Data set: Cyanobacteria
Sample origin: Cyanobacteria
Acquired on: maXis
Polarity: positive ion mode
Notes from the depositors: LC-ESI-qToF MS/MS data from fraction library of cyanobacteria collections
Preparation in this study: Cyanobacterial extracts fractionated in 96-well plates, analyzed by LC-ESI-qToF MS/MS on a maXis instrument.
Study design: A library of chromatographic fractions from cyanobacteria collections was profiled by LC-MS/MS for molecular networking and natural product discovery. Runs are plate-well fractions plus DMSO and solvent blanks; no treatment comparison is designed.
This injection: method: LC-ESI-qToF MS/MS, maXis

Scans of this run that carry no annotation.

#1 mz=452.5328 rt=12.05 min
# mass | Height
234.146 | 100
450.447 | 94
204.104 | 81
450.682 | 81
418.459 | 75
385.340 | 70
321.018 | 69
384.391 | 67
450.921 | 63
259.150 | 58
317.184 | 58
181.089 | 55

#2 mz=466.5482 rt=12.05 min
# mass | Height
227.057 | 100
159.035 | 92
464.744 | 90
282.281 | 70
328.188 | 63
466.545 | 61
231.273 | 57
431.113 | 56
253.950 | 55
266.087 | 55
464.439 | 54
342.371 | 52
275.297 | 50
184.975 | 49
84.893 | 46
429.098 | 43

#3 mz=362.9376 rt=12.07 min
# mass | Height
159.040 | 100
227.060 | 83
361.412 | 8
91.020 | 8
297.331 | 7
160.046 | 6
252.999 | 6

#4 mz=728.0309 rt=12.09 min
# mass | Height
685.766 | 100
725.878 | 34
686.773 | 22
443.471 | 18
227.062 | 16
321.017 | 14
725.816 | 12
665.587 | 12
703.789 | 12
159.040 | 11
662.927 | 11
661.121 | 10
663.037 | 9
137.126 | 9
724.883 | 9
726.269 | 9
444.497 | 8
663.893 | 8
725.700 | 8
407.142 | 8
548.675 | 8
686.551 | 8
591.767 | 8
431.126 | 7
635.177 | 7
217.186 | 7
614.654 | 7
442.472 | 7

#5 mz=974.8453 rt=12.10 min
# mass | Height
227.058 | 100
363.100 | 56
431.118 | 49
703.197 | 40
839.233 | 27
771.214 | 23
499.143 | 22
633.209 | 19
228.060 | 18
295.078 | 18
567.155 | 17
721.863 | 15
495.817 | 14
494.796 | 14
956.251 | 13
439.502 | 12
852.730 | 12
972.286 | 12
635.172 | 11
161.044 | 11
972.077 | 11
297.278 | 11
625.503 | 11
907.252 | 11
437.390 | 10
432.136 | 10
439.723 | 10
461.490 | 10

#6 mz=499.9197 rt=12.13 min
# mass | Height
227.058 | 100
496.807 | 43
363.097 | 34
159.038 | 32
497.813 | 29
295.079 | 13
431.124 | 8
419.186 | 7
303.284 | 7
177.062 | 7
495.785 | 6
460.664 | 6
228.133 | 6
229.067 | 6
91.023 | 6
184.975 | 6
450.221 | 6
468.538 | 6
313.284 | 5
411.368 | 5
253.002 | 5
484.723 | 5
485.736 | 5
228.064 | 5

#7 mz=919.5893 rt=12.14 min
# mass | Height
918.016 | 100
832.943 | 42
534.517 | 41
621.597 | 37
533.517 | 34
227.059 | 33
833.954 | 28
565.516 | 28
901.980 | 26
562.557 | 25
537.507 | 25
620.594 | 23
902.986 | 23
788.927 | 22
503.478 | 21
461.449 | 21
431.118 | 20
538.490 | 20
916.072 | 19
504.483 | 19
363.094 | 19
903.971 | 19
521.506 | 18
459.436 | 18
625.565 | 18
876.984 | 17
535.519 | 16
506.510 | 16

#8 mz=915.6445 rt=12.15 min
# mass | Height
534.513 | 100
533.504 | 96
495.805 | 78
227.057 | 77
506.508 | 70
636.622 | 68
562.569 | 67
620.598 | 58
902.988 | 50
875.988 | 49
494.799 | 48
832.951 | 48
431.113 | 47
461.444 | 46
363.102 | 44
621.597 | 42
492.446 | 41
507.507 | 39
295.075 | 38
535.520 | 37
607.572 | 36
460.446 | 36
566.503 | 34
718.715 | 33
833.945 | 33
815.934 | 32
900.990 | 32
519.486 | 32

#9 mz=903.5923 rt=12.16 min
# mass | Height
227.058 | 100
606.574 | 94
520.495 | 82
492.486 | 54
575.543 | 53
363.097 | 41
607.577 | 40
661.616 | 39
771.225 | 34
548.540 | 27
519.485 | 26
460.446 | 26
662.625 | 25
473.458 | 23
521.496 | 23
901.985 | 22
431.118 | 22
576.544 | 21
547.535 | 21
635.585 | 21
635.184 | 20
703.197 | 20
499.146 | 19
505.466 | 18
885.977 | 18
703.680 | 17
534.521 | 17
593.557 | 17

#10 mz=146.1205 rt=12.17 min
# mass | Height
132.024 | 100
122.025 | 86
134.020 | 62
104.003 | 60
106.003 | 44
124.021 | 38
123.027 | 20
133.138 | 17
119.113 | 14
133.028 | 14
135.024 | 12

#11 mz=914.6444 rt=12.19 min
# mass | Height
227.060 | 100
534.521 | 100
494.801 | 97
460.446 | 93
620.589 | 65
636.620 | 62
506.506 | 54
535.522 | 49
533.510 | 47
462.468 | 43
649.610 | 38
495.805 | 35
591.537 | 34
590.559 | 33
431.119 | 32
563.568 | 32
605.577 | 31
159.036 | 30
607.571 | 30
650.614 | 29
832.956 | 29
606.573 | 29
613.019 | 28
363.100 | 28
578.566 | 27
579.568 | 27
825.941 | 26
499.145 | 26

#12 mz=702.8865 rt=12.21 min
# mass | Height
431.122 | 100
227.058 | 91
363.096 | 43
499.142 | 39
159.040 | 37
699.849 | 28
700.852 | 27
567.161 | 20
228.066 | 12
443.492 | 9
432.126 | 8
295.124 | 7
437.523 | 7
568.167 | 7
445.524 | 7
666.228 | 7
433.115 | 7
233.284 | 7
500.146 | 7
417.478 | 6
229.062 | 6
430.518 | 6
299.050 | 6
295.082 | 6
466.743 | 6
345.343 | 6
319.365 | 6
330.326 | 6

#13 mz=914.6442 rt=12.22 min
# mass | Height
534.517 | 100
620.596 | 97
832.955 | 78
533.509 | 77
227.058 | 71
506.507 | 64
636.620 | 62
503.490 | 61
494.801 | 60
462.449 | 59
621.599 | 56
535.516 | 56
649.617 | 56
577.560 | 55
607.577 | 54
463.466 | 52
495.806 | 52
901.978 | 51
561.553 | 51
466.452 | 46
579.581 | 45
900.993 | 44
546.517 | 43
499.152 | 41
547.530 | 41
565.507 | 41
363.102 | 41
461.450 | 40

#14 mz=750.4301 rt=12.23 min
# mass | Height
709.724 | 100
711.720 | 48
710.728 | 44
227.058 | 19
748.215 | 16
712.724 | 15
748.891 | 13
747.210 | 10
363.094 | 9
494.799 | 9
389.039 | 8
695.681 | 7
431.129 | 6
195.118 | 6
656.164 | 6
713.729 | 6
153.153 | 6
449.518 | 6
236.255 | 6
343.171 | 6
695.835 | 6
499.160 | 5
595.078 | 5
467.494 | 5
163.110 | 5
228.068 | 5
701.908 | 5
329.397 | 5

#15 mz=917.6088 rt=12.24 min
# mass | Height
534.521 | 100
533.516 | 90
636.626 | 85
915.061 | 84
916.061 | 78
620.599 | 53
431.124 | 50
535.528 | 49
506.507 | 47
460.452 | 44
637.614 | 40
562.559 | 38
902.011 | 37
503.490 | 37
159.044 | 33
621.601 | 33
227.062 | 32
577.557 | 31
815.937 | 31
492.456 | 28
591.562 | 27
547.527 | 27
649.611 | 26
605.568 | 26
363.102 | 26
461.453 | 26
495.810 | 25
519.486 | 24

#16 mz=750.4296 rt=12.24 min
# mass | Height
709.723 | 100
711.723 | 64
710.728 | 48
712.721 | 23
747.206 | 19
227.066 | 18
748.205 | 14
363.106 | 13
159.039 | 11
695.695 | 9
505.448 | 9
709.628 | 8
712.627 | 8
245.195 | 8
694.683 | 7
439.359 | 7
502.673 | 7
387.415 | 7
494.768 | 7
713.735 | 7
726.163 | 7
231.034 | 6
747.831 | 6
431.112 | 6
352.989 | 6
448.132 | 6
737.873 | 6
465.487 | 6

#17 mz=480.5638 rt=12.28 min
# mass | Height
441.514 | 100
227.063 | 53
478.767 | 45
462.725 | 30
465.767 | 26
477.698 | 26
369.397 | 25
442.515 | 24
443.542 | 23
331.044 | 23
478.732 | 22
325.400 | 20

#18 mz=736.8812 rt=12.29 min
# mass | Height
227.063 | 100
431.124 | 64
363.099 | 38
159.039 | 31
494.801 | 22
567.166 | 20
736.885 | 16
432.153 | 14
703.211 | 13
734.897 | 13
669.797 | 12
673.775 | 12
236.250 | 11
371.432 | 11
473.138 | 11
499.146 | 11
525.658 | 11
228.068 | 11
144.173 | 11
323.005 | 11
432.111 | 11
672.977 | 11
271.106 | 10
515.004 | 10
734.945 | 10
325.375 | 10
316.101 | 10
330.400 | 10

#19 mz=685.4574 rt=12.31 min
# mass | Height
227.063 | 100
363.093 | 56
176.040 | 35
285.310 | 33
165.149 | 32
683.955 | 32
521.603 | 31
683.753 | 29
447.967 | 27

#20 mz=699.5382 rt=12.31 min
# mass | Height
227.059 | 100
431.121 | 89
159.039 | 58
363.097 | 38
499.146 | 27
567.159 | 22
345.325 | 19
432.125 | 16
443.478 | 15
367.104 | 10
447.508 | 9
147.191 | 9
457.506 | 8
635.187 | 8
161.038 | 8
685.775 | 8
309.215 | 8
333.225 | 8
569.177 | 8
697.797 | 8
255.094 | 7
348.246 | 7
364.104 | 7
448.110 | 7
697.877 | 7
353.063 | 7
514.985 | 7
656.569 | 7

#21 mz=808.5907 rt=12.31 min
# mass | Height
146.187 | 100
227.060 | 22
147.192 | 15
431.119 | 8
159.041 | 5
363.099 | 5
771.201 | 5
146.147 | 4
228.066 | 4
147.162 | 4
199.073 | 4
495.828 | 4
535.576 | 4
603.354 | 4
727.327 | 4
76.944 | 4
606.214 | 4
635.198 | 4
588.025 | 3
691.904 | 3
135.001 | 3
145.901 | 3
201.044 | 3
301.309 | 3
672.937 | 3
294.369 | 3
728.847 | 3
429.503 | 3

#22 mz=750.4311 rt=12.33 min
# mass | Height
709.551 | 100
711.553 | 59
710.555 | 50
712.553 | 19
685.600 | 9
713.552 | 6
686.605 | 5
693.511 | 4
695.510 | 3
694.514 | 3
696.519 | 3
227.003 | 2

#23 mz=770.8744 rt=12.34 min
# mass | Height
227.004 | 100
499.019 | 38
159.001 | 33
431.014 | 28
363.012 | 23
108.105 | 22
703.026 | 17
473.185 | 16
567.023 | 14
635.023 | 10
474.182 | 10
417.118 | 9
229.008 | 9
742.670 | 8
295.011 | 8
325.306 | 7
107.031 | 7
159.997 | 7
195.051 | 7
346.252 | 7
73.095 | 6
190.233 | 6
568.032 | 6
636.022 | 6
147.151 | 6
677.641 | 6
431.373 | 6
432.016 | 6

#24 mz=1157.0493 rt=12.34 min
# mass | Height
494.684 | 100
495.685 | 45
227.002 | 22
496.688 | 12
499.016 | 11
363.012 | 9
431.009 | 8
1025.200 | 6
490.538 | 6
685.606 | 5
701.640 | 5
536.101 | 5
771.047 | 5
447.008 | 5
896.509 | 5
250.216 | 5
481.053 | 5
753.871 | 5
900.871 | 5
329.322 | 4
497.707 | 4
266.010 | 4
448.008 | 4
546.186 | 4
722.665 | 4
527.247 | 4
584.932 | 4
748.733 | 4

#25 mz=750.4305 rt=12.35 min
# mass | Height
709.379 | 100
711.379 | 54
710.382 | 48
712.379 | 22
685.434 | 13
693.344 | 6
713.383 | 5
686.435 | 5
695.345 | 3
694.357 | 2
226.946 | 2

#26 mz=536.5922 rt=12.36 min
# mass | Height
284.291 | 100
453.792 | 61
271.327 | 60
504.795 | 53
226.950 | 52
483.527 | 49
230.925 | 48
302.055 | 48
184.888 | 46
150.040 | 45
215.973 | 45
300.052 | 44
326.970 | 44
336.919 | 44
503.113 | 44
225.046 | 42
489.802 | 41
144.928 | 40
455.375 | 40
178.982 | 39
187.144 | 39
491.226 | 39
471.804 | 38
368.980 | 37
453.762 | 37
299.056 | 36
254.287 | 35
281.058 | 35

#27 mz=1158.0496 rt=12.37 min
# mass | Height
494.565 | 100
495.567 | 40
226.950 | 18
498.899 | 14
496.570 | 12
430.906 | 8
1135.782 | 6
268.946 | 5
497.443 | 5
959.086 | 5
362.918 | 4
497.607 | 4
1077.312 | 4
377.006 | 4
1051.100 | 4
449.195 | 4
940.836 | 4
745.752 | 4
1038.247 | 4
294.940 | 4
644.478 | 4
687.428 | 4
499.910 | 4
1101.268 | 4
546.825 | 4
754.403 | 4
904.592 | 4
1128.101 | 4

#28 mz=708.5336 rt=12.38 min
# mass | Height
663.614 | 100
495.381 | 64
664.613 | 41
551.456 | 37
552.460 | 17
607.538 | 16
439.302 | 14
496.386 | 13
227.005 | 10
687.638 | 9
497.386 | 9
706.586 | 9
665.616 | 8
705.596 | 8
440.312 | 7
704.597 | 7
432.023 | 7
706.812 | 7
706.782 | 6
608.534 | 6
159.000 | 5
453.456 | 5
363.006 | 4
601.643 | 4
593.502 | 4
664.182 | 4
575.580 | 4
401.317 | 4

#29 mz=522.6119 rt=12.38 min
# mass | Height
227.008 | 100
520.707 | 90
520.766 | 88
520.441 | 87
161.006 | 77
441.427 | 72
503.888 | 71
259.979 | 67
387.065 | 67
320.950 | 65
388.937 | 64
184.933 | 62
519.522 | 59
90.996 | 58
519.349 | 58
456.964 | 57
490.586 | 57
360.409 | 55
389.396 | 52
256.837 | 51
363.020 | 41

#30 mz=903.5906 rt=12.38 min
# mass | Height
227.005 | 100
661.463 | 47
901.758 | 38
575.400 | 38
771.032 | 29
547.395 | 22
363.013 | 21
703.033 | 21
635.028 | 21
431.018 | 14
461.343 | 14
887.769 | 14
871.751 | 13
520.364 | 13
516.367 | 12
635.447 | 12
662.467 | 12
241.025 | 11
593.410 | 11
460.336 | 11
577.395 | 11
885.741 | 11
412.381 | 10
606.437 | 10
883.737 | 10
519.368 | 10
607.427 | 10
242.989 | 9

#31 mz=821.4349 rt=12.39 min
# mass | Height
685.598 | 100
686.599 | 53
227.005 | 22
431.017 | 19
687.617 | 16
685.650 | 14
161.145 | 14
163.167 | 10
592.940 | 9
162.162 | 9
686.154 | 9
164.183 | 8
363.006 | 8
719.156 | 8
778.931 | 8
670.621 | 8
753.579 | 8
158.101 | 7
216.974 | 7
499.127 | 7
490.356 | 7
156.185 | 7
280.959 | 7
726.631 | 7
488.445 | 7
709.537 | 7
703.036 | 7
230.010 | 6

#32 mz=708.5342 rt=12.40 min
# mass | Height
495.383 | 100
663.614 | 87
551.461 | 38
439.312 | 31
664.615 | 29
607.535 | 25
705.597 | 23
552.465 | 19
496.392 | 16
608.546 | 14
440.316 | 13
227.004 | 11
346.240 | 11
704.594 | 11
685.594 | 11
569.030 | 9
665.621 | 9
686.601 | 7
706.605 | 7
571.526 | 6
301.109 | 6
91.013 | 6
706.652 | 6
688.630 | 6
363.009 | 6
495.503 | 6
552.527 | 6
228.008 | 5

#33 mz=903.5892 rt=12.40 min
# mass | Height
227.005 | 100
901.770 | 32
771.045 | 27
703.039 | 24
295.009 | 19
431.015 | 18
363.016 | 18
606.425 | 15
520.373 | 11
661.461 | 11
576.419 | 10
575.406 | 10
704.036 | 10
635.030 | 10
663.459 | 9
158.997 | 9
662.472 | 9
900.932 | 9
883.765 | 9
575.029 | 9
593.413 | 9
503.372 | 8
887.774 | 8
239.209 | 8
569.028 | 8
487.328 | 8
228.007 | 8
360.875 | 8

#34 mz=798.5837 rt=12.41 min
# mass | Height
136.143 | 100
227.005 | 36
685.610 | 33
138.145 | 28
137.143 | 25
431.021 | 17
686.607 | 16
499.013 | 15
216.987 | 13
771.042 | 13
158.998 | 13
664.611 | 12
137.102 | 11
567.030 | 11
120.919 | 11
121.118 | 11
432.880 | 10
530.984 | 10
134.106 | 9
295.011 | 9
325.314 | 9
636.027 | 9
665.027 | 9
363.012 | 9
488.953 | 9
556.991 | 9
135.132 | 9
263.191 | 9

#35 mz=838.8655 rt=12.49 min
# mass | Height
226.951 | 100
702.862 | 39
430.916 | 32
566.888 | 24
634.877 | 18
158.962 | 14
498.901 | 13
362.922 | 12
294.941 | 8
770.849 | 7
706.635 | 5
703.853 | 5
799.313 | 5
702.809 | 4
242.918 | 4
627.131 | 4
228.960 | 4
270.981 | 4
420.895 | 4
587.542 | 4
772.851 | 4
718.749 | 4
838.860 | 4
179.118 | 3
567.893 | 3
357.152 | 3
216.917 | 3
305.176 | 3

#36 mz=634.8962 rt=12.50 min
# mass | Height
226.950 | 100
362.924 | 72
158.962 | 55
430.914 | 54
498.897 | 16
566.889 | 15
294.934 | 13
431.912 | 13
228.951 | 11
311.291 | 10
363.926 | 9
283.257 | 8
430.983 | 8
200.947 | 7
230.931 | 7
227.952 | 6
445.285 | 6
378.926 | 6
569.400 | 6
364.044 | 6
263.129 | 5
311.063 | 5
273.908 | 5
399.090 | 5
522.578 | 5
218.920 | 5
295.929 | 5
432.920 | 5

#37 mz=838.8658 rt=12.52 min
# mass | Height
226.958 | 100
702.886 | 54
566.907 | 39
430.926 | 39
634.896 | 24
362.937 | 19
498.917 | 16
158.966 | 15
770.876 | 12
294.947 | 8
566.970 | 5
798.349 | 5
838.866 | 5
372.192 | 5
301.199 | 5
636.905 | 4
679.516 | 4
651.884 | 4
228.969 | 4
242.929 | 4
329.260 | 4
370.209 | 4
431.948 | 4
499.921 | 4
682.482 | 4
703.892 | 4
292.950 | 4
707.654 | 4

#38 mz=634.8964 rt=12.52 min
# mass | Height
430.927 | 100
226.958 | 95
362.937 | 80
158.968 | 58
363.942 | 16
498.919 | 16
216.932 | 11
569.409 | 10
294.947 | 8
598.418 | 8
365.951 | 8
431.941 | 7
501.936 | 7
137.115 | 7
283.265 | 7
566.900 | 7
227.960 | 7
298.922 | 6
305.913 | 6
536.606 | 6
320.880 | 6
467.331 | 6
198.955 | 6
90.981 | 6
361.071 | 6
595.184 | 6
633.150 | 6
227.017 | 5

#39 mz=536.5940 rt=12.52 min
# mass | Height
536.592 | 100
226.955 | 15
533.332 | 14
284.301 | 14
254.292 | 13
534.582 | 11
153.133 | 11
533.461 | 9
430.929 | 9
298.925 | 9
454.995 | 9
492.602 | 9
268.306 | 8
284.338 | 8
271.327 | 8
471.808 | 8
276.936 | 7
90.979 | 7
270.282 | 7
451.893 | 7
532.625 | 7
335.027 | 7
352.821 | 7
420.900 | 7
158.968 | 7
502.927 | 7
534.321 | 7
242.929 | 6
